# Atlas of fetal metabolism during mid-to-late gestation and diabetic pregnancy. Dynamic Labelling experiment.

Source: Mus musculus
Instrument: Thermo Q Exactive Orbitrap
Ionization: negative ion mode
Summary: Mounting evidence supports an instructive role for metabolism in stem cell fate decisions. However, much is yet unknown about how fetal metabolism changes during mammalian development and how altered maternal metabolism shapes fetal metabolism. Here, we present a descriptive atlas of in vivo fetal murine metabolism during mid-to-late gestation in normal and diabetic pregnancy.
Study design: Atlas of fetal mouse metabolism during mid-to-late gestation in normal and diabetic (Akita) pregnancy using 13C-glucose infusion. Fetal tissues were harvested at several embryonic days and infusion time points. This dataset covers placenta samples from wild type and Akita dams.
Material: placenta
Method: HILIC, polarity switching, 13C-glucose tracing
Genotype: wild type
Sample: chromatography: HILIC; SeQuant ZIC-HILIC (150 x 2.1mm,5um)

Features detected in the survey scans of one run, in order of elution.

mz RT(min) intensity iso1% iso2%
526.8456 21.11 2.1e4 - -
332.9073 21.11 2.0e4 - -
370.8501 21.11 1.6e4 - -
174.9656 21.11 1.4e4 - -
184.9364 21.11 9.9e3 - -
410.8841 21.16 2.1e4 - -
173.9683 21.16 1.8e4 - -
276.9249 21.16 1.6e4 - -
144.1094 21.16 1.1e4 - -
292.9151 21.22 5.6e4 - -
408.8973 21.22 4.1e4 - -
232.9480 21.22 3.7e4 - -
316.8812 21.22 2.3e4 - -
166.0455 21.22 1.9e4 - -
192.0216 21.22 1.7e4 - -
122.0707 21.22 1.4e4 - -
262.1437 21.22 1.2e4 - -
232.9357 21.27 1.1e5 - -
644.8152 21.27 1.3e4 - -
366.0457 21.27 1.1e4 - -
160.0612 21.27 1.1e4 - -
310.9131 21.33 3.9e4 - -
388.8899 21.33 3.2e4 - -
155.9577 21.33 3.0e4 - -
252.9433 21.33 2.8e4 - -
393.8609 21.33 1.4e4 - -
198.9652 21.33 1.4e4 - -
242.1027 21.33 1.1e4 - -
253.0847 21.33 1.0e4 - -
125.0956 21.33 9.5e3 - -
315.8838 21.38 3.7e4 - -
448.8688 21.38 3.3e4 - -
96.9957 21.38 2.2e4 - -
94.9883 21.38 1.2e4 - -
174.0292 21.38 1.1e4 - -
470.8508 21.44 1.6e4 - -
525.9703 21.44 1.3e4 - -
452.7987 21.44 9.2e3 - -
94.9823 21.49 2.0e4 - -
94.9944 21.49 1.6e4 - -
